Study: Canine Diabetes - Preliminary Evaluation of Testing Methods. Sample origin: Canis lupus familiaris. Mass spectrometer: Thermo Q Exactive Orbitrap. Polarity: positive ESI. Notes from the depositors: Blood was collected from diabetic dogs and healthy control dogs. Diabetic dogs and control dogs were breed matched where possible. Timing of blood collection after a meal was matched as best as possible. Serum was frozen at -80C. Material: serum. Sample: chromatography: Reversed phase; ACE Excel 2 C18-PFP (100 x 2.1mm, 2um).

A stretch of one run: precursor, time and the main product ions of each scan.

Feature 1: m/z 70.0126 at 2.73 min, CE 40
56.9651: 999, 58.5049: 42, 67.5100: 382

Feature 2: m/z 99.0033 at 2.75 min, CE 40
56.9651: 999, 60.0447: 32, 60.9868: 34, 71.0492: 47, 72.0444: 48, 78.9969: 69, 79.0179: 220, 88.0231: 336, 97.0077: 250, 99.0032: 171

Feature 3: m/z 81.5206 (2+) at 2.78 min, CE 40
56.9651: 999, 58.5049: 44, 60.9580: 137, 67.5100: 412, 69.5068: 79, 76.5150: 449, 78.5117: 110, 85.5204: 70

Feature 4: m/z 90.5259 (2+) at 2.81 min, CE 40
56.9651: 999, 58.5049: 74, 67.5100: 434, 76.5151: 547, 79.0177: 68, 85.5204: 100, 88.0232: 128

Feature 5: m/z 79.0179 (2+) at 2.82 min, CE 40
56.9651: 999, 58.5048: 50, 67.5100: 385, 76.5151: 475, 85.5204: 97

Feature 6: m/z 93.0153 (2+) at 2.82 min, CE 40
56.9651: 999, 57.0338: 95, 60.9580: 874, 69.5065: 536, 75.0260: 161, 78.5118: 550, 84.9598: 379, 87.5170: 63, 90.0198: 198, 91.0102: 76

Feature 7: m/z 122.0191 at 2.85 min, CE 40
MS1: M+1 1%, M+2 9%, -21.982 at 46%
56.9651: 454, 61.0399: 127, 79.0176: 83, 84.9598: 999, 88.0233: 104, 97.0077: 200, 99.0033: 54, 102.9704: 265, 105.0032: 61, 122.0192: 439

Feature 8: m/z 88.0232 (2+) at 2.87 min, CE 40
56.9651: 999, 58.5048: 42, 67.5100: 383, 76.5152: 489, 79.0178: 70, 85.5205: 115, 88.0233: 117

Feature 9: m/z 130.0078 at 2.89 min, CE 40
56.9651: 287, 69.0337: 41, 84.0447: 46, 84.0809: 48, 84.9597: 999, 88.9527: 108, 97.0076: 472, 102.9705: 279, 120.0235: 78, 120.9805: 156

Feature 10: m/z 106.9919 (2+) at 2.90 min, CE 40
56.9651: 170, 60.9580: 111, 68.9523: 34, 78.9970: 151, 79.0543: 158, 88.9527: 265, 97.0077: 999, 125.0111: 63, 125.9604: 39

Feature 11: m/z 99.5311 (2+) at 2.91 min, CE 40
56.9651: 999, 58.5048: 97, 67.5100: 466, 71.0494: 50, 72.0444: 86, 76.5151: 627, 79.0177: 229, 85.5206: 157, 88.0231: 363, 97.0078: 192

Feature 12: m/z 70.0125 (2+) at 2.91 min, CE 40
56.9651: 999, 67.5100: 371, 76.5151: 376

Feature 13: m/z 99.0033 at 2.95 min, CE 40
56.9651: 999, 60.9867: 31, 71.0492: 48, 72.0443: 42, 78.9971: 57, 79.0177: 237, 88.0232: 213, 97.0077: 292, 99.0031: 170

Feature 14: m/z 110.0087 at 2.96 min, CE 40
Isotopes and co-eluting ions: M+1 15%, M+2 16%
56.9651: 999, 79.0179: 210, 88.0232: 493, 105.0035: 180

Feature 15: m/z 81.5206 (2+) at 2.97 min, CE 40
56.9651: 999, 58.5048: 54, 60.9580: 170, 67.5100: 404, 69.5066: 73, 76.5151: 521, 78.5117: 56, 85.5206: 78

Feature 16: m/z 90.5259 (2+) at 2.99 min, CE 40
56.9651: 999, 58.5048: 69, 67.5100: 413, 76.5151: 530, 79.0179: 70, 85.5206: 100, 88.0232: 116

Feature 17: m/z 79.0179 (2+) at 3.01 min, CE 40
56.9651: 999, 58.5048: 49, 67.5100: 340, 76.5151: 475, 85.5206: 76

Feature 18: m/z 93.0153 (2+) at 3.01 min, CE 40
56.9651: 995, 57.0338: 91, 60.9580: 999, 69.5065: 556, 76.5151: 92, 78.5117: 533, 81.0143: 109, 84.9598: 463, 90.0195: 118, 102.9705: 98

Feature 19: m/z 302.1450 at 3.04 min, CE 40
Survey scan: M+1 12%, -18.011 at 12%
88.0392: 999, 156.8305: 152, 180.0167: 166, 285.3316: 189

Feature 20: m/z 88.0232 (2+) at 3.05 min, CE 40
56.9651: 999, 58.5048: 43, 67.5100: 312, 76.5152: 508, 79.0179: 64, 85.5205: 104, 88.0233: 86

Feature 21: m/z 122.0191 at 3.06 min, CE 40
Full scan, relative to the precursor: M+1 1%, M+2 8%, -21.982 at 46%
56.9651: 269, 61.0398: 145, 79.0179: 75, 84.9597: 999, 88.0230: 69, 97.0077: 185, 99.0036: 36, 102.9705: 232, 105.0029: 56, 122.0191: 347

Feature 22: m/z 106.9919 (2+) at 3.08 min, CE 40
56.9651: 139, 60.9580: 155, 78.9971: 43, 79.0543: 188, 88.9529: 250, 97.0078: 999, 124.0153: 37, 125.0116: 85, 125.9608: 36

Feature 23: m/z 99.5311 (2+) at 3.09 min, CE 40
56.9651: 999, 58.5049: 82, 67.5100: 407, 72.0443: 76, 76.5151: 559, 79.0177: 227, 85.5206: 124, 88.0232: 336, 97.0078: 181, 97.0288: 54

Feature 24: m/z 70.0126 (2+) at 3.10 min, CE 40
56.9651: 999, 67.5101: 367, 76.5152: 388, 85.5206: 46

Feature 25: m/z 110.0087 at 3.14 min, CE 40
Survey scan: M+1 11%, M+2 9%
56.9650: 999, 67.0541: 195, 82.0654: 129, 88.0232: 483

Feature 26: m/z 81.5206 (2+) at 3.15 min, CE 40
56.9651: 999, 58.5049: 46, 60.9580: 152, 67.5100: 377, 69.5065: 82, 76.5151: 590, 78.5116: 80, 85.5206: 89

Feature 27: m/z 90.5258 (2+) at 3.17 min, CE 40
56.9651: 999, 58.5048: 69, 67.5100: 423, 76.5151: 507, 79.0177: 78, 85.5204: 89, 88.0232: 108

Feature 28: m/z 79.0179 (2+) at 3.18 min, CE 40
56.9651: 999, 58.5048: 39, 67.5100: 367, 76.5153: 483, 85.5206: 78

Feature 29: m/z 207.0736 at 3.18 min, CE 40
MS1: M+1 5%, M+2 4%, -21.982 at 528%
56.9651: 789, 84.9597: 999, 102.9706: 629, 174.9438: 543

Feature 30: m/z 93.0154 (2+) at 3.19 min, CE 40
56.9651: 859, 57.0339: 101, 60.9580: 999, 69.5067: 433, 75.0262: 100, 78.5118: 553, 81.0147: 73, 84.9598: 384, 87.5169: 84, 91.0102: 86

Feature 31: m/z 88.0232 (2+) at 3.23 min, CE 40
56.9651: 999, 58.5048: 35, 67.5100: 356, 76.5152: 465, 79.0178: 59, 85.5205: 133, 88.0231: 100

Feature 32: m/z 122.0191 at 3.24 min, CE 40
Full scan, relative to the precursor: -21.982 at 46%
56.9651: 321, 61.0400: 122, 78.9970: 44, 79.0179: 74, 84.9598: 999, 88.0233: 119, 97.0078: 188, 102.9704: 273, 105.0035: 61, 122.0192: 415

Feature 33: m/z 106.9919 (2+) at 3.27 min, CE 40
56.9651: 135, 60.9578: 70, 71.9294: 43, 78.9971: 133, 79.0543: 181, 88.9529: 271, 97.0078: 999, 125.0110: 120, 183.1438: 33

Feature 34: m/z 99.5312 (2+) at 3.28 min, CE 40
56.9651: 999, 58.5049: 85, 67.5100: 463, 72.0445: 94, 76.5151: 615, 79.0179: 271, 85.5206: 193, 88.0231: 369, 97.0076: 220, 97.0286: 59

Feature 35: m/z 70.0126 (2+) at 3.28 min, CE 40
56.9651: 999, 58.5049: 34, 67.5100: 323, 76.5151: 343

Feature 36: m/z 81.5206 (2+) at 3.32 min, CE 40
56.9651: 999, 58.5048: 40, 60.9580: 185, 67.5100: 360, 69.5067: 50, 76.5153: 625, 78.5118: 53, 85.5208: 95

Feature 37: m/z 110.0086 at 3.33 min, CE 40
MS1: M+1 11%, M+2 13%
56.9652: 999, 62.9187: 101, 76.9546: 105, 83.0498: 118, 88.0231: 702

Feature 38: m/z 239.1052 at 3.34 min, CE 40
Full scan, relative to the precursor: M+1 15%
57.6127: 442, 74.0849: 452, 79.2807: 409, 86.0964: 999, 88.6418: 390, 91.3199: 386, 202.0270: 455, 223.6227: 410

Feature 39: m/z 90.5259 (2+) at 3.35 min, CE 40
56.9651: 999, 58.5048: 71, 67.5100: 420, 76.5151: 521, 79.0177: 80, 85.5204: 86, 88.0232: 119

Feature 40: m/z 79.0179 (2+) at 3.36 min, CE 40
56.9651: 999, 58.5048: 44, 67.5100: 366, 76.5151: 458, 85.5204: 89

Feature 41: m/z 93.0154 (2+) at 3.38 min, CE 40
56.9651: 990, 57.0338: 207, 60.9580: 999, 67.5102: 90, 69.5066: 667, 75.0263: 235, 78.5117: 641, 84.9598: 459, 90.0195: 75, 91.0102: 214

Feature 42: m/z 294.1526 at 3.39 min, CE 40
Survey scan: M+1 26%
53.2472: 906, 54.7519: 783, 79.4894: 920, 82.7237: 999, 128.4854: 902, 173.9894: 842

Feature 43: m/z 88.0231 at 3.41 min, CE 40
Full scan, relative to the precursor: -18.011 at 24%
56.9651: 999, 79.0181: 60, 88.0234: 67

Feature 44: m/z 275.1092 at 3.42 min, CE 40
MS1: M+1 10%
59.3831: 49, 63.7228: 49, 64.4024: 47, 66.5768: 47, 73.2288: 45, 121.0728: 60, 132.5585: 53, 171.4988: 54, 275.1092: 999

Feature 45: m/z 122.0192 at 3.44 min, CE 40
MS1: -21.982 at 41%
56.9651: 254, 61.0400: 123, 84.9598: 999, 95.0491: 91, 97.0075: 149, 99.0037: 40, 102.9703: 276, 105.0034: 73, 122.0193: 336

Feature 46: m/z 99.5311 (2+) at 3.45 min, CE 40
56.9651: 999, 58.5048: 84, 67.5101: 461, 72.0446: 87, 76.5151: 599, 77.0126: 59, 79.0178: 294, 85.5205: 195, 88.0232: 320, 97.0077: 191

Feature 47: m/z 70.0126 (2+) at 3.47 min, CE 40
56.9651: 999, 67.5101: 388, 76.5149: 396, 85.5204: 43

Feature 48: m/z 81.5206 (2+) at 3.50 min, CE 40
56.9651: 999, 58.5049: 50, 60.9580: 180, 67.5100: 381, 69.5069: 71, 76.5152: 500, 78.5117: 73, 85.5206: 70

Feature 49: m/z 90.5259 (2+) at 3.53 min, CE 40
56.9651: 999, 58.5048: 73, 67.5100: 441, 76.5151: 525, 79.0179: 81, 85.5205: 94, 88.0232: 113

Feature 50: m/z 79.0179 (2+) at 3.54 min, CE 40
56.9651: 999, 58.5049: 54, 67.5100: 363, 76.5151: 489, 85.5204: 77

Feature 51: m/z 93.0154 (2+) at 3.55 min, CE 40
56.9651: 904, 57.0337: 78, 60.5017: 56, 60.9581: 999, 69.5068: 328, 75.0260: 90, 76.5153: 100, 78.5117: 648, 84.9595: 374, 95.0488: 49

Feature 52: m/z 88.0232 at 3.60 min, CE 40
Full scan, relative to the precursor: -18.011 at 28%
56.9651: 999, 79.0181: 59, 88.0234: 92

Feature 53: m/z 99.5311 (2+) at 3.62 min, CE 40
56.9651: 999, 58.5048: 46, 67.5100: 440, 71.0494: 41, 72.0445: 81, 76.5151: 569, 79.0180: 191, 85.5206: 158, 88.0232: 330, 97.0077: 181

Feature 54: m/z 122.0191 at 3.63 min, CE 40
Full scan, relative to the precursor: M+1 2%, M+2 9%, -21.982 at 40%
56.9651: 290, 61.0399: 145, 79.0179: 55, 84.9597: 999, 88.0231: 100, 97.0076: 164, 99.0036: 42, 102.9704: 260, 105.0030: 53, 122.0191: 346

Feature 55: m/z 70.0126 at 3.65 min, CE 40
56.9651: 999, 67.5099: 378

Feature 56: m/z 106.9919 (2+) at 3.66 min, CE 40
56.9651: 140, 60.9580: 140, 78.9970: 121, 79.0543: 180, 88.9526: 265, 88.9901: 34, 97.0077: 999, 125.0116: 69, 125.9615: 34, 168.2949: 33

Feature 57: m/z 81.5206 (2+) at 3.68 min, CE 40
56.9651: 999, 60.9580: 159, 67.5100: 460, 69.5067: 60, 76.5151: 535, 78.5117: 57, 85.5206: 71

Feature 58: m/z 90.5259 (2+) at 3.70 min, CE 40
56.9651: 999, 58.5049: 64, 67.5100: 436, 76.5151: 582, 79.0179: 99, 85.5206: 89, 88.0232: 111

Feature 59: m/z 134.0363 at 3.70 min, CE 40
54.9473: 58, 56.9650: 150, 70.9421: 39, 78.9972: 102, 88.0392: 83, 88.9524: 168, 92.9000: 58, 97.0077: 999, 105.0037: 53, 125.0025: 249

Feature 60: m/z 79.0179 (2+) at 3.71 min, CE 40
56.9651: 999, 58.5049: 60, 67.5100: 377, 76.5151: 490, 85.5204: 90

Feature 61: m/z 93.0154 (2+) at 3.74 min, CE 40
56.9651: 997, 57.0338: 87, 60.9581: 999, 69.5066: 660, 75.0262: 191, 76.5153: 70, 78.5117: 615, 84.9598: 434, 90.0195: 105, 91.0103: 94

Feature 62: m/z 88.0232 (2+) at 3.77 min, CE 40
56.9651: 999, 58.5048: 50, 67.5100: 350, 76.5152: 470, 79.0179: 76, 85.5206: 101, 88.0233: 103

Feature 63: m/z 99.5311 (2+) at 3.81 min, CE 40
56.9651: 999, 58.5048: 63, 67.5100: 372, 71.0492: 43, 72.0442: 65, 76.5151: 582, 79.0179: 224, 85.5206: 116, 88.0231: 391, 97.0077: 177

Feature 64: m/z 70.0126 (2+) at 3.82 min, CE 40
56.9651: 999, 67.5101: 351, 76.5153: 503, 85.5204: 42

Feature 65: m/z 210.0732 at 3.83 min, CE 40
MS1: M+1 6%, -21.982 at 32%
56.9651: 377, 84.9595: 999, 102.9701: 340, 141.1264: 210, 152.0779: 213, 210.0738: 301

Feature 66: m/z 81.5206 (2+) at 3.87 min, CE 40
53.0390: 38, 56.9651: 999, 58.5049: 76, 60.9580: 151, 67.5100: 355, 69.5070: 58, 76.5151: 548, 78.5117: 98, 85.5207: 96

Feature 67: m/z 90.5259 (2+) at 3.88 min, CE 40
56.9651: 999, 58.5048: 70, 67.5100: 401, 76.5151: 529, 79.0177: 78, 85.5206: 86, 88.0232: 138

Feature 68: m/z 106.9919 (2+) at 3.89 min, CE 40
56.9649: 42, 60.9580: 122, 78.9971: 53, 79.0543: 135, 87.7326: 33, 88.9527: 249, 88.9902: 48, 97.0077: 999, 125.0111: 51, 125.9609: 47

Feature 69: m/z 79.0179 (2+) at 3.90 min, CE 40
56.9651: 999, 58.5049: 43, 67.5100: 350, 76.5151: 459, 85.5206: 71

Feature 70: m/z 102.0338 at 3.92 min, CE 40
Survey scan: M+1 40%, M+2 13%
55.0547: 30, 56.9651: 640, 60.0448: 59, 79.0179: 50, 84.9597: 999, 85.0284: 45, 88.0232: 73

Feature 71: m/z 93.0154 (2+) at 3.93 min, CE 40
56.9651: 999, 60.9580: 988, 69.5067: 642, 75.0262: 94, 76.5153: 102, 78.5118: 800, 84.9598: 469, 87.5170: 104, 90.0195: 105, 91.0104: 100

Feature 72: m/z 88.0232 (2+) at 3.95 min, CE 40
56.9651: 999, 58.5049: 50, 67.5100: 313, 76.5152: 481, 79.0179: 68, 85.5206: 104, 88.0233: 92

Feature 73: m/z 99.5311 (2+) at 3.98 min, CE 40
56.9651: 999, 58.5048: 74, 67.5100: 434, 72.0445: 88, 76.5151: 499, 78.9971: 45, 79.0179: 263, 85.5206: 159, 88.0231: 340, 97.0077: 184

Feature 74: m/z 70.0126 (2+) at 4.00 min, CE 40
56.9651: 999, 58.5049: 119, 67.5101: 401, 76.5151: 486

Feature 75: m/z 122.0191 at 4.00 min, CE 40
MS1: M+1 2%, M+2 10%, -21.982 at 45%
56.9651: 257, 61.0399: 135, 78.9970: 35, 79.0179: 47, 84.9598: 999, 88.0231: 97, 97.0078: 183, 102.9704: 260, 105.0031: 49, 122.0192: 341

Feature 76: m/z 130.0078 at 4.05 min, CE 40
55.0545: 40, 56.9651: 251, 60.9578: 33, 83.0491: 30, 84.9597: 999, 88.9525: 110, 97.0078: 343, 102.9706: 268, 120.0234: 32, 120.9808: 141

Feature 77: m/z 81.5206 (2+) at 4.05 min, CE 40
56.9651: 999, 60.9580: 140, 67.5100: 348, 69.5067: 51, 76.5151: 516, 78.5116: 86, 85.5207: 97

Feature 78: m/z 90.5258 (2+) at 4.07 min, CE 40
56.9651: 999, 58.5048: 72, 67.5100: 411, 76.5151: 531, 79.0179: 81, 85.5206: 88, 88.0232: 121

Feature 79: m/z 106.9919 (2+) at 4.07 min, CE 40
56.9651: 45, 60.9578: 134, 78.9970: 64, 79.0542: 178, 88.9527: 276, 88.9905: 38, 97.0077: 999, 125.0115: 122, 125.9609: 39

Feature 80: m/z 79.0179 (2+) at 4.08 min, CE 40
56.9651: 999, 58.5048: 45, 67.5100: 382, 76.5152: 432, 85.5205: 84

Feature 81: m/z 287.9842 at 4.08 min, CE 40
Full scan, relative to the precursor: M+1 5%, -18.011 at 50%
56.9652: 999, 175.1243: 97, 176.0924: 114, 182.9978: 138, 201.0066: 763, 203.0221: 233, 219.0168: 229, 241.1286: 97, 264.9677: 251, 282.9800: 431

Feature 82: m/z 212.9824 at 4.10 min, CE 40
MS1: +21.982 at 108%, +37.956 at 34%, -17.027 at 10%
62.8402: 253, 66.7928: 280, 80.7068: 270, 84.9598: 999, 95.6146: 279, 122.9500: 249, 190.9626: 292

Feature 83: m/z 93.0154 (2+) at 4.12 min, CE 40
56.9650: 999, 57.0338: 106, 60.9580: 886, 69.5066: 527, 75.0262: 71, 78.5117: 448, 84.9598: 447, 90.0199: 79, 91.0102: 84, 102.9700: 53

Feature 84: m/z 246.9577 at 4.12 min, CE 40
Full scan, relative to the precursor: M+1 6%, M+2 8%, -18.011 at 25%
56.9651: 999, 77.0668: 580, 92.0762: 840, 201.0069: 839

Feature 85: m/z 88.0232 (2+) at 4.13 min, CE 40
56.9651: 999, 58.5047: 42, 67.5100: 330, 76.5152: 495, 79.0179: 67, 85.5205: 105, 88.0233: 112

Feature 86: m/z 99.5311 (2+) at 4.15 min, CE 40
56.9651: 999, 58.5049: 95, 67.5100: 385, 71.0494: 48, 72.0444: 78, 76.5151: 633, 79.0179: 213, 85.5206: 113, 88.0232: 362, 97.0077: 195

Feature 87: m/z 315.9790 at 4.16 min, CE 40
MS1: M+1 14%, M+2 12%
82.1572: 908, 182.7926: 878, 213.9536: 907, 222.3751: 871, 252.5630: 960, 264.9633: 999, 294.6536: 954

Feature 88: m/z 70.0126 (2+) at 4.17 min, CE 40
56.9651: 999, 67.5100: 380, 76.5152: 519

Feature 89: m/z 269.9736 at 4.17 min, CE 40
56.0077: 418, 56.0584: 426, 56.9650: 999, 72.8782: 460, 201.0069: 809

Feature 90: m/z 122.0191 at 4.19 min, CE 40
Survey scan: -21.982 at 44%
56.9651: 237, 61.0398: 172, 78.9970: 44, 84.9597: 999, 97.0075: 146, 99.0035: 36, 102.9704: 266, 105.0031: 66, 122.0192: 335

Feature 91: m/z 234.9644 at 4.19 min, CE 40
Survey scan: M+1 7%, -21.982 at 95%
52.8566: 759, 54.3993: 723, 61.9222: 827, 84.9600: 999, 108.8970: 846, 141.3355: 896

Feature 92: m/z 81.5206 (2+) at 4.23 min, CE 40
56.9651: 999, 58.5049: 53, 60.9580: 159, 67.5100: 412, 69.5067: 72, 76.5151: 498, 78.5118: 83, 85.5207: 76

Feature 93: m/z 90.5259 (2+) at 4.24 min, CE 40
56.9651: 999, 58.5049: 56, 67.5100: 443, 76.5151: 531, 79.0179: 82, 85.5204: 94, 88.0232: 126

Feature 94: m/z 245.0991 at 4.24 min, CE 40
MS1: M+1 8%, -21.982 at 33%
75.3218: 975, 102.7964: 893, 106.1608: 999, 160.0222: 917, 163.3889: 885

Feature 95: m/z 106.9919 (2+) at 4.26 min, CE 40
56.9651: 182, 60.9580: 170, 71.9295: 39, 78.9971: 152, 79.0543: 175, 88.9528: 340, 97.0078: 999, 125.0116: 45, 125.9613: 39, 162.2096: 39

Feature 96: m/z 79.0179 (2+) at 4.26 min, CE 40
56.9651: 999, 58.5049: 55, 67.5100: 393, 76.5151: 434, 85.5204: 43

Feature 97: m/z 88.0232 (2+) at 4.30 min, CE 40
56.9651: 999, 58.5048: 44, 67.5100: 366, 76.5152: 506, 79.0179: 68, 85.5205: 94, 88.0231: 100

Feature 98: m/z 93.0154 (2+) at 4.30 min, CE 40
56.9652: 931, 57.0339: 165, 60.9580: 999, 69.5066: 637, 75.0262: 164, 76.5150: 89, 78.5117: 628, 84.9597: 466, 87.5170: 68, 91.0099: 81

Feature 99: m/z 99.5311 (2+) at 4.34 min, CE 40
56.9651: 999, 58.5049: 77, 67.5100: 452, 72.0444: 75, 76.5151: 560, 79.0177: 237, 85.5204: 136, 88.0232: 346, 97.0077: 182, 97.0286: 46

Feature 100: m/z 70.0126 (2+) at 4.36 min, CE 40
56.9651: 999, 67.5100: 379, 76.5152: 540

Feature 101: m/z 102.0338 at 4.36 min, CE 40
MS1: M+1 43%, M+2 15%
55.0546: 35, 56.9651: 671, 60.0448: 65, 79.0179: 48, 84.9597: 999, 85.0284: 38, 88.0231: 54

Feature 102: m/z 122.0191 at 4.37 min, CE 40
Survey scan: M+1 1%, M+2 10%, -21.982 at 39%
56.9651: 226, 61.0398: 123, 78.9970: 37, 84.9597: 999, 88.0234: 36, 97.0076: 115, 102.9704: 253, 105.0032: 57, 122.0192: 239

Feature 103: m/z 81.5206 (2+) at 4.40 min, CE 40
56.9651: 999, 60.9580: 162, 67.5100: 376, 69.5066: 84, 76.5151: 619, 78.5118: 75, 85.5205: 87

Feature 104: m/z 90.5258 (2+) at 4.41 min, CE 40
56.9651: 999, 58.5048: 66, 67.5100: 420, 76.5151: 565, 79.0177: 94, 85.5204: 85, 88.0231: 117

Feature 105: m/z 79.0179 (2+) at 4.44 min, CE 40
56.9651: 999, 58.5048: 56, 67.5100: 362, 76.5151: 490, 85.5204: 89, 88.0231: 32

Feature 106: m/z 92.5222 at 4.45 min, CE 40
56.9651: 907, 57.0338: 88, 58.9612: 67, 60.9580: 999, 75.0262: 170, 81.0145: 51, 84.9596: 431, 88.0235: 41, 90.0199: 59

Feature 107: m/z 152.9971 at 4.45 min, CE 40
55.9348: 122, 72.9370: 80, 78.9970: 77, 88.9527: 79, 97.0078: 999, 106.9918: 34, 125.0023: 319, 125.9609: 40, 135.9448: 30

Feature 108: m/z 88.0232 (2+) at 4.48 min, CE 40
56.9651: 999, 58.5049: 41, 67.5100: 339, 76.5152: 467, 79.0178: 67, 85.5205: 102, 88.0234: 105

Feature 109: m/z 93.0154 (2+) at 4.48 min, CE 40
56.9651: 999, 60.9580: 913, 69.5066: 528, 75.0262: 152, 76.5153: 91, 78.5117: 514, 81.0144: 70, 84.9598: 462, 90.0199: 155, 91.0100: 193

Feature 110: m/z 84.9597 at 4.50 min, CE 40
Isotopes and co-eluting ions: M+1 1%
56.0497: 49, 56.9651: 999, 57.0338: 44, 71.9521: 58, 84.9597: 488

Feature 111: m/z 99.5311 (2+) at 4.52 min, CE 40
56.9651: 999, 58.5050: 64, 67.5101: 545, 72.0445: 75, 76.5151: 562, 78.9971: 40, 79.0180: 265, 85.5206: 85, 88.0232: 289, 97.0078: 203

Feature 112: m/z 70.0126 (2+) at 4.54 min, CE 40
56.9651: 999, 67.5100: 454, 76.5151: 414

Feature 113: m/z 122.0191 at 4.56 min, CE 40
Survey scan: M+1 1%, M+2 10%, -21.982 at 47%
56.9651: 222, 61.0399: 135, 78.9970: 32, 84.9597: 999, 97.0077: 163, 99.0036: 32, 102.9704: 264, 105.0031: 68, 122.0192: 279

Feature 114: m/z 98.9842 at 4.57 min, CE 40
56.9651: 999, 71.0492: 39, 78.9971: 71, 79.0179: 295, 88.0232: 294, 97.0078: 264, 97.0285: 40, 98.9841: 533

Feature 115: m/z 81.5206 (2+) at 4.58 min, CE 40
56.9651: 999, 58.5050: 51, 60.9580: 176, 67.5101: 340, 69.5065: 57, 76.5151: 496, 78.5117: 63, 85.5205: 110

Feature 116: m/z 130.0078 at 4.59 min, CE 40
56.9651: 251, 83.0494: 32, 84.9597: 999, 85.0285: 41, 88.9527: 89, 97.0078: 362, 102.9704: 311, 107.0008: 33, 120.0235: 40, 120.9806: 122

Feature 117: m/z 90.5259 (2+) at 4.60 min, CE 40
56.9651: 999, 58.5049: 69, 67.5100: 411, 76.5151: 569, 79.0180: 84, 85.5204: 95, 88.0232: 124

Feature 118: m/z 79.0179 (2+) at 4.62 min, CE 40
56.9651: 999, 58.5048: 54, 67.5100: 321, 76.5152: 488, 85.5206: 74
